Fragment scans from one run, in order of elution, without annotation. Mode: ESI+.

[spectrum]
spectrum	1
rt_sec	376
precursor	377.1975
mass/charge Abundance
106.009     99
109.103     81
129.907     89
182.988     60
209.087     77
209.174     68
251.048     87
273.101     79
297.241     1000
298.245     211
299.242     77
300.017     58
308.166     73
311.219     77
314.709     56
329.189     62
335.171     87
339.136     66
374.337     58
375.177     83
375.249     64
377.199     101

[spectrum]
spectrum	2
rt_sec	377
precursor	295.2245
mass/charge Abundance
91.056      179
109.103     150
121.102     179
122.107     204
158.957     188
169.898     221
179.150     254
193.124     167
205.186     179
205.891     154
213.200     196
226.942     150
231.208     204
237.236     158
257.174     188
257.248     154
260.203     204
277.210     321
279.240     158
293.192     233
293.213     188
295.222     1000

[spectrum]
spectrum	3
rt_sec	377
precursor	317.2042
mass/charge Abundance
121.071     160
135.055     171
151.094     156
168.134     66
171.910     117
224.905     121
249.738     70
258.072     187
263.242     160
285.087     167
292.855     132
293.973     39
299.207     132
310.227     175
315.183     156
315.221     167
315.349     51
317.209     1000

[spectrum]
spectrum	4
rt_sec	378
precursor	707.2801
mass/charge Abundance
244.105     87
258.139     129
331.099     78
341.262     111
348.186     89
353.125     98
363.215     85
364.316     82
365.134     1000
366.142     327
367.247     78
368.140     147
393.230     82
437.189     82
443.205     144
457.176     96
577.959     84
615.370     87
656.342     85
661.395     89
672.388     115
695.766     109

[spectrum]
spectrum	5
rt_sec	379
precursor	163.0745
mass/charge Abundance
106.031     275
108.561     234
161.106     199
163.074     1000

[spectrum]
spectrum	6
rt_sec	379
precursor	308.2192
mass/charge Abundance
113.061     257
141.052     207
179.099     162
185.994     86
211.173     122
227.140     54
227.954     248
244.793     194
270.237     135
281.793     54
290.934     23
304.091     117
306.143     194
306.226     198
308.217     1000

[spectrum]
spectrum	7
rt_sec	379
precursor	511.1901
mass/charge Abundance
105.068     68
142.941     101
241.083     99
249.103     91
282.706     66
287.168     86
331.233     83
332.763     105
342.984     76
364.255     76
379.089     78
436.041     111
441.173     87
442.892     76
443.204     1000
444.741     72
444.867     95
445.210     278
446.409     83
461.210     81
467.881     74
480.266     123

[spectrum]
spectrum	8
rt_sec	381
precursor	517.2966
mass/charge Abundance
117.090     26
164.918     41
177.110     26
226.879     35
227.200     85
285.148     26
290.218     23
312.890     37
315.267     22
381.122     26
382.693     28
446.203     26
451.263     31
470.934     32
479.987     29
495.166     30
505.261     27
514.609     28
514.880     32
514.962     36
515.332     27
517.296     1000

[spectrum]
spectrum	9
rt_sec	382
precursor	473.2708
mass/charge Abundance
95.086      15
119.088     16
132.099     16
152.113     18
191.082     16
227.200     30
228.208     19
236.161     19
266.137     18
283.178     16
321.204     18
326.030     16
343.707     22
386.088     16
392.181     17
407.127     17
409.249     26
411.179     22
436.270     20
447.794     16
470.264     18
473.272     1000

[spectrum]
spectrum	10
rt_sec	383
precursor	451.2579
mass/charge Abundance
116.069     30
180.092     29
227.199     50
261.128     29
293.185     29
305.175     34
311.192     32
315.211     34
323.233     38
335.776     31
340.163     34
347.337     36
349.197     45
360.225     30
374.206     30
375.200     28
381.429     30
384.174     36
385.181     30
409.180     28
428.193     39
451.257     1000

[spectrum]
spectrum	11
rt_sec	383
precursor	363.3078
mass/charge Abundance
133.085     1000
158.966     464
159.034     429
177.171     464
194.959     560
195.129     464
247.119     619
257.251     369
298.777     381
299.197     607
302.078     262
303.193     250
315.194     417
334.650     405
340.181     536
347.222     619
349.279     476
361.227     536
361.329     476
363.309     857

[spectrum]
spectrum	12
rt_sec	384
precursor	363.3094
mass/charge Abundance
126.044     771
133.091     557
135.050     529
179.129     657
181.124     586
195.122     628
226.950     1000
237.193     486
275.270     571
321.725     200
322.236     514
326.239     357
359.195     286
361.023     443
361.314     286
363.311     800

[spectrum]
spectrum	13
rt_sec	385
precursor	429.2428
mass/charge Abundance
90.976      164
144.106     232
200.089     192
226.954     240
249.094     152
266.248     148
310.315     164
349.190     136
351.179     148
367.281     320
368.278     144
371.171     144
381.460     156
386.132     136
399.428     152
426.350     396
426.389     172
426.700     184
426.975     164
427.348     424
427.696     168
429.245     1000

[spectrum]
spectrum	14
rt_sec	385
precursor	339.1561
mass/charge Abundance
120.883     49
142.937     110
181.167     40
185.119     44
189.014     42
237.116     51
237.168     43
242.185     36
242.876     46
252.280     39
274.082     37
284.980     39
294.957     40
299.168     46
311.213     54
319.174     36
324.316     72
334.105     36
337.106     79
337.134     38
337.249     65
339.156     1000

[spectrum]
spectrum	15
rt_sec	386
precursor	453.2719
mass/charge Abundance
125.103     80
154.935     53
228.197     58
231.123     63
231.208     75
289.009     66
289.188     76
339.163     55
342.185     66
351.148     93
351.202     60
371.164     56
372.188     65
375.170     53
417.207     56
418.265     71
424.220     65
450.650     93
451.210     48
451.261     306
451.763     75
453.272     1000

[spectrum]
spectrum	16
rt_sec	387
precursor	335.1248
mass/charge Abundance
125.827     184
151.101     160
193.118     191
241.244     96
260.807     119
268.161     160
288.130     133
292.702     218
293.213     235
295.166     519
295.302     147
296.167     113
303.974     48
308.135     82
313.193     89
314.142     119
330.766     205
331.012     48
332.310     109
333.156     123
333.194     133
335.125     1000

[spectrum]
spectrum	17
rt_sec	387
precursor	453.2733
mass/charge Abundance
136.916     384
203.178     297
227.200     261
231.087     507
273.256     239
305.179     210
337.266     268
339.153     398
341.207     239
341.243     312
353.088     326
362.264     217
363.307     326
371.144     254
403.260     348
413.261     290
433.307     326
434.277     319
450.300     275
451.258     536
451.750     341
453.273     1000

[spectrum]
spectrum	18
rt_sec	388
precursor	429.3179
mass/charge Abundance
119.036     82
186.127     176
226.946     109
226.970     85
259.298     119
275.306     82
283.269     94
301.145     122
303.214     158
304.255     94
334.141     119
362.158     119
363.242     128
372.158     76
410.413     94
411.676     61
426.268     122
426.352     149
427.243     131
427.337     112
427.374     112
429.321     1000

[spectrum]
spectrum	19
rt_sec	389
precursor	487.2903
mass/charge Abundance
83.113      139
124.985     139
177.105     186
207.107     118
239.148     229
257.069     158
257.073     118
257.248     279
258.254     118
287.154     121
355.185     161
357.247     130
359.274     111
377.247     118
377.409     170
382.924     118
407.337     1000
407.411     146
408.337     520
485.293     251
485.778     291
487.286     152

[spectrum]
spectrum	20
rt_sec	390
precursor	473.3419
mass/charge Abundance
112.991     155
123.118     158
140.975     126
219.270     112
254.145     126
269.969     94
307.119     147
310.859     104
341.196     259
369.153     115
404.268     112
413.192     115
414.152     90
416.358     162
432.090     191
434.162     97
442.257     209
455.140     137
470.257     126
470.929     306
471.315     94
473.346     1000

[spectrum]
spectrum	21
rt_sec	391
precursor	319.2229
mass/charge Abundance
102.925     110
109.066     184
122.111     117
136.040     97
155.064     144
171.120     97
173.131     167
233.167     157
254.107     97
257.140     141
263.197     157
271.053     80
283.028     127
285.222     134
299.814     74
301.214     843
301.311     110
302.213     167
303.256     100
317.206     258
317.285     127
319.225     1000

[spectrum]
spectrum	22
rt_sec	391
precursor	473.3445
mass/charge Abundance
138.987     119
232.851     119
233.201     126
286.231     106
290.245     132
291.233     106
339.172     132
340.163     106
341.200     139
342.196     156
363.178     129
375.108     83
406.199     106
413.338     136
430.181     122
441.750     185
451.212     83
470.930     192
471.118     162
471.267     162
471.760     169
473.343     1000

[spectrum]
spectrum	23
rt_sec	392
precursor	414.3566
mass/charge Abundance
144.104     203
159.097     141
164.155     228
167.000     120
225.135     170
249.015     116
275.158     195
297.192     129
301.137     253
302.136     154
303.200     133
317.204     125
325.133     137
351.187     191
355.279     120
356.214     104
359.116     166
371.168     141
372.154     108
373.399     187
412.327     141
414.356     1000

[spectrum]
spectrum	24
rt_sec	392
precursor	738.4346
mass/charge Abundance
122.926     151
158.967     220
256.234     189
262.894     151
355.073     162
375.208     134
450.253     162
485.357     141
500.905     148
529.068     192
530.314     151
605.795     138
672.420     186
691.421     158
694.827     134
707.420     189
719.762     165
728.433     203
735.943     323
736.435     155
736.868     148
738.435     1000

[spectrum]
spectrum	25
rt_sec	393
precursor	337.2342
mass/charge Abundance
117.053     198
142.938     163
167.070     163
191.077     88
207.029     163
249.238     137
269.136     163
291.192     123
293.128     181
295.186     194
299.176     181
306.690     260
321.229     132
333.854     84
335.135     167
337.233     1000

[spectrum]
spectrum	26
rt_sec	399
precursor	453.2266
mass/charge Abundance
110.051     39
158.969     50
165.133     36
207.175     49
221.139     42
227.200     36
246.837     56
284.127     42
316.198     43
324.189     46
339.187     43
385.158     40
385.185     49
402.251     118
402.765     41
413.289     59
417.304     43
424.212     52
451.170     39
451.212     43
451.257     36
453.229     1000

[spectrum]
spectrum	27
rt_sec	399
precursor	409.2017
mass/charge Abundance
101.070     341
135.073     246
148.005     349
181.084     341
226.948     666
230.171     286
257.248     294
273.141     246
289.144     302
292.178     278
299.176     238
326.239     413
341.217     302
343.217     611
344.232     397
359.236     325
363.246     341
371.156     349
407.141     302
407.282     294
407.314     254
409.202     1000

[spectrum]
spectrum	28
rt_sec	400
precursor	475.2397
mass/charge Abundance
170.103     83
221.142     132
247.156     83
249.194     155
281.219     104
341.662     83
343.213     81
360.890     92
377.157     95
387.160     99
424.380     127
425.336     81
430.771     139
445.245     81
445.283     83
455.802     113
455.925     102
473.282     113
473.327     83
473.344     83
473.382     81
475.237     1000

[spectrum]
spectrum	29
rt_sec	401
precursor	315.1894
mass/charge Abundance
124.114     67
137.133     47
137.903     65
149.138     47
200.013     85
206.906     33
225.213     57
239.879     53
249.178     51
267.223     41
271.159     50
294.294     16
297.241     16
301.722     27
313.161     13
313.196     53
315.192     1000

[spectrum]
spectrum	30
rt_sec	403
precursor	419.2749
mass/charge Abundance
192.187     86
202.104     139
255.260     114
271.158     94
294.335     141
307.227     53
308.218     114
315.190     86
324.350     75
331.229     89
340.178     119
341.287     100
343.187     39
343.298     66
354.195     91
376.331     86
399.324     69
401.287     114
416.301     66
417.125     86
417.255     108
419.276     1000

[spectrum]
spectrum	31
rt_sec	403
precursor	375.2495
mass/charge Abundance
97.963      159
141.962     150
143.028     60
253.134     167
256.231     185
259.167     150
261.968     172
271.154     142
277.208     185
283.170     172
301.121     150
305.245     155
307.234     124
309.243     159
329.208     133
341.181     150
343.984     82
351.149     193
369.696     47
372.288     150
373.241     90
375.252     1000

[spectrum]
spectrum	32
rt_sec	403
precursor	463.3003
mass/charge Abundance
114.143     156
127.038     204
197.105     143
209.036     143
221.187     130
227.161     139
232.086     161
241.219     152
249.186     139
253.146     156
266.160     130
283.163     191
291.260     187
313.253     152
381.717     239
429.055     130
443.278     178
460.323     439
461.266     174
461.280     156
461.316     191
463.302     1000

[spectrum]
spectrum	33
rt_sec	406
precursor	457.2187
mass/charge Abundance
131.115     107
142.938     137
159.157     165
160.975     148
209.762     192
210.202     131
223.085     148
227.200     107
254.879     134
293.145     168
300.262     137
339.180     120
377.255     137
386.989     151
397.172     120
413.253     192
416.236     96
447.193     96
455.255     306
455.284     131
455.326     113
457.222     1000

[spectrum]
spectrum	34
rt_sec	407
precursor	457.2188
mass/charge Abundance
126.055     1000
186.940     667
239.082     349
259.276     905
321.672     302
342.985     524
345.241     571
348.246     650
378.307     524
386.177     635
389.157     222
389.224     793
454.164     540
454.296     746
455.289     524
455.344     635

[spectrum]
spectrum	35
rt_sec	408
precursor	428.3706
mass/charge Abundance
147.116     62
150.015     56
207.038     49
226.947     104
267.272     50
268.272     50
310.203     51
315.169     64
323.935     57
326.271     59
365.157     60
366.348     51
369.292     97
370.305     95
385.170     113
385.776     65
403.180     61
410.297     57
425.287     57
426.244     61
426.282     131
428.373     1000

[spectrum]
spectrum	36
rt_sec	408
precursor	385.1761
mass/charge Abundance
98.972      202
130.050     172
171.024     207
254.202     163
263.052     148
271.172     251
283.267     187
285.874     172
286.315     128
288.938     197
298.268     222
315.192     374
316.187     133
317.165     172
317.204     79
319.210     138
343.202     177
369.119     123
383.138     182
383.187     345
383.270     163
385.176     1000

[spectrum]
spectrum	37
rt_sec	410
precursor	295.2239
mass/charge Abundance
89.015      141
123.112     126
132.026     105
144.872     93
163.144     153
197.150     102
221.196     117
226.951     186
237.877     93
249.179     114
252.186     165
253.162     99
257.143     105
259.193     144
275.234     102
277.213     228
289.178     150
293.022     114
293.155     105
293.206     210
293.240     114
295.226     1000

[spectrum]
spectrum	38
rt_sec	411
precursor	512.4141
mass/charge Abundance
133.089     299
177.110     213
213.220     250
221.139     281
259.160     329
275.092     268
289.168     311
309.191     262
327.205     256
337.167     207
353.248     226
445.174     219
463.235     213
475.819     287
480.288     311
486.098     287
495.391     616
496.399     390
509.298     268
509.798     542
510.297     634
512.418     1000

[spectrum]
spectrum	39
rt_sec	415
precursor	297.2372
mass/charge Abundance
87.035      75
101.974     119
118.074     103
130.046     108
158.968     98
168.904     121
201.183     111
215.128     85
221.228     75
226.953     90
233.225     106
253.262     113
260.087     108
264.232     95
265.248     111
266.937     116
277.218     95
279.200     82
281.246     126
283.256     88
289.950     108
297.239     1000

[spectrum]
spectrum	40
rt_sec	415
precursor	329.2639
mass/charge Abundance
115.078     339
120.118     362
121.097     339
125.092     346
125.145     283
135.110     291
170.156     402
177.163     307
219.208     1000
219.233     346
220.213     307
236.222     370
237.219     874
238.236     268
256.238     268
283.168     299
283.274     402
293.186     346
298.784     354
311.254     575
313.271     252
327.271     260

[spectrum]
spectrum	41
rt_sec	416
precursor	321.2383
mass/charge Abundance
116.954     276
280.226     184
289.070     230
305.207     276
319.146     178
319.174     103
319.222     264
319.267     218
321.240     1000

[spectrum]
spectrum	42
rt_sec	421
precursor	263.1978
mass/charge Abundance
91.007      100
106.960     103
111.016     32
127.038     71
127.995     110
158.019     15
165.033     91
219.090     83
222.182     91
230.189     88
252.868     66
259.135     96
261.112     108
261.127     83
263.197     1000

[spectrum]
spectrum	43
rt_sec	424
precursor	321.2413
mass/charge Abundance
130.912     72
178.140     94
191.105     151
194.865     132
227.888     107
263.126     107
263.202     80
263.239     121
278.217     83
293.281     121
296.888     80
297.174     130
300.231     162
312.106     165
318.229     63
319.103     44
319.185     105
319.225     771
321.241     1000

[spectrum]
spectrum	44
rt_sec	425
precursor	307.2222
mass/charge Abundance
93.067      89
96.071      74
108.058     72
109.101     112
150.046     68
198.154     97
219.105     64
241.099     39
263.120     85
264.201     124
269.159     64
278.974     70
289.219     66
297.173     68
304.095     66
305.141     43
305.176     56
305.214     64
305.249     105
307.226     1000

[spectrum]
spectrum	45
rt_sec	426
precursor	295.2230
mass/charge Abundance
121.106     127
125.094     109
143.044     133
153.067     146
161.127     130
195.062     112
215.172     139
217.030     139
217.975     155
220.217     115
221.225     109
226.947     115
228.950     124
235.186     115
251.196     242
252.213     161
259.247     148
273.134     109
293.129     279
293.206     260
293.237     133
295.222     1000

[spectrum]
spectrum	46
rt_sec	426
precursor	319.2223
mass/charge Abundance
104.942     42
129.130     47
135.117     32
153.913     41
161.023     39
170.140     34
170.966     41
180.092     44
209.079     40
218.875     36
225.126     52
242.169     65
248.162     52
254.824     37
259.237     45
280.929     44
297.186     45
301.294     51
317.207     544
317.250     38
317.367     27
319.226     1000

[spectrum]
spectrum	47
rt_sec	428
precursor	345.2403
mass/charge Abundance
123.118     492
157.013     281
187.013     195
226.250     445
233.225     289
251.228     320
262.155     180
276.205     219
285.188     281
288.130     281
305.245     328
325.279     258
331.994     133
337.661     94
342.382     273
343.226     477
343.302     320
345.239     1000

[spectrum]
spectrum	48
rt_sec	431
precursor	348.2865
mass/charge Abundance
95.055      154
108.072     60
114.135     139
149.981     173
151.098     335
161.127     105
164.122     237
164.985     132
285.175     158
304.187     147
306.129     150
306.878     109
309.243     135
312.232     83
317.292     101
322.300     90
327.401     105
328.894     143
333.283     83
345.244     90
346.241     226
348.287     1000

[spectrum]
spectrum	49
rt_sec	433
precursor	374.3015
mass/charge Abundance
111.013     130
131.165     55
143.980     83
161.139     151
166.086     107
167.072     91
169.880     101
274.194     75
284.261     146
287.168     114
307.227     138
330.288     99
335.244     91
353.155     73
354.285     83
355.253     94
356.255     94
363.998     42
371.006     68
372.285     88
372.369     94
374.304     1000

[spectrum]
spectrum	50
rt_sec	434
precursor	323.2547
mass/charge Abundance
77.084      88
135.126     84
141.107     74
203.011     106
209.165     79
215.838     66
232.199     98
235.205     101
267.060     59
273.144     123
274.247     49
280.179     111
280.709     79
286.143     74
299.900     69
300.048     101
301.681     145
303.880     59
305.287     98
307.150     142
321.235     142
323.255     1000

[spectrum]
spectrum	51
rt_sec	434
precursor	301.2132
mass/charge Abundance
105.066     319
237.222     225
238.239     507
245.226     254
283.264     145
284.278     181
285.181     130
299.094     145
299.156     283
299.187     239
301.210     1000

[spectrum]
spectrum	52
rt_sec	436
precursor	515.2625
mass/charge Abundance
133.089     60
142.938     110
144.939     90
226.952     109
239.085     82
285.286     51
293.203     54
295.802     63
310.021     93
347.252     54
376.926     62
377.254     62
379.174     51
435.307     53
435.361     91
435.407     73
436.375     70
447.331     51
478.915     54
497.263     53
513.302     286
515.262     1000

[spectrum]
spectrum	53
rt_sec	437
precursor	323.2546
mass/charge Abundance
206.214     102
239.186     105
247.250     105
249.722     111
254.098     122
263.239     105
267.259     128
277.205     134
285.279     68
298.698     131
300.276     105
305.169     54
306.307     91
307.265     85
319.754     54
320.908     88
321.238     534
321.268     116
323.255     1000

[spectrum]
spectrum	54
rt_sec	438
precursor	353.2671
mass/charge Abundance
236.244     64
295.285     97
296.316     195
303.187     233
303.297     131
313.294     153
314.064     81
319.156     161
321.325     191
331.299     365
332.306     225
333.224     199
333.276     136
336.364     123
338.322     174
338.352     322
343.022     102
349.309     72
350.296     81
351.254     174
351.279     144
353.270     1000

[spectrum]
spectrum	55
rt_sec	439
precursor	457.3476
mass/charge Abundance
79.052      227
182.103     557
219.249     453
299.193     289
307.255     381
321.250     453
374.749     351
391.173     165
391.275     526
397.326     330
413.224     52
422.504     134
430.317     320
440.784     330
454.974     134
455.258     351
455.386     299
457.346     1000

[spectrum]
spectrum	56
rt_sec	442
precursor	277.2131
mass/charge Abundance
149.024     88
158.864     130
207.144     88
208.125     124
213.078     42
221.225     36
231.084     109
237.273     124
257.248     109
261.215     33
277.216     1000

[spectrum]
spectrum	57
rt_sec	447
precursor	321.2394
mass/charge Abundance
81.912      29
95.107      29
106.011     30
127.078     26
134.872     22
152.067     22
189.959     20
205.120     36
210.884     22
214.970     37
235.925     32
241.782     24
273.960     30
276.341     22
277.212     28
287.684     32
288.758     25
306.770     21
307.167     27
318.932     23
319.230     31
321.239     1000

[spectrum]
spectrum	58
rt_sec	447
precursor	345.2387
mass/charge Abundance
163.175     14
169.100     12
192.102     13
221.107     16
232.863     17
248.162     14
253.295     14
264.753     14
273.875     16
277.142     13
288.789     12
299.198     17
300.214     12
303.256     14
304.349     14
306.875     12
319.850     12
327.221     14
341.784     14
343.225     23
343.271     14
345.241     1000

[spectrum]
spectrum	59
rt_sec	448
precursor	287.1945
mass/charge Abundance
88.007      150
111.116     235
112.081     231
113.059     115
139.030     158
175.037     184
189.022     21
220.935     209
242.783     145
243.230     184
244.059     85
244.236     402
261.234     252
283.949     167
285.175     192
285.272     120
287.197     1000

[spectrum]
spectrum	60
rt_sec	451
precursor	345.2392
mass/charge Abundance
95.090      91
109.106     94
120.061     59
123.118     69
152.003     83
153.013     71
158.987     64
211.093     94
251.234     76
252.239     88
253.245     69
273.062     69
275.121     74
279.134     62
281.256     66
287.181     77
298.265     72
316.252     84
327.286     74
343.173     108
343.302     59
345.240     1000

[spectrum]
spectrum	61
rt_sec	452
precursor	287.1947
mass/charge Abundance
129.085     77
150.129     43
151.812     97
171.094     106
209.068     86
225.219     77
226.221     72
227.228     122
241.127     70
241.238     38
243.227     203
244.237     248
245.233     72
261.248     97
262.239     97
264.746     74
271.240     92
287.194     1000

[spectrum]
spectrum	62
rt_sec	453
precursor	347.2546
mass/charge Abundance
78.951      39
86.981      31
147.152     25
159.984     37
174.961     26
225.260     26
247.128     54
251.749     53
258.920     39
260.142     31
277.278     33
291.872     56
299.200     34
305.144     38
327.279     58
328.287     30
332.400     39
337.697     34
343.088     56
344.808     37
345.237     254
347.255     1000

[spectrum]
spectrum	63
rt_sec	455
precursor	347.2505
mass/charge Abundance
107.946     215
110.101     200
141.159     155
163.872     270
265.209     170
266.260     215
268.858     200
277.175     190
300.186     200
302.023     115
303.186     210
304.220     200
327.289     135
329.247     180
343.674     75
345.172     180
345.245     590
347.252     1000

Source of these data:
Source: Homo sapiens
Instrument: maXis
Preparation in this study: Skin swabs extracted in 50% ethanol, analysed by LC-MS/MS on a Bruker maXis qTOF.
Material: facial skin swab
Time: day 10
Data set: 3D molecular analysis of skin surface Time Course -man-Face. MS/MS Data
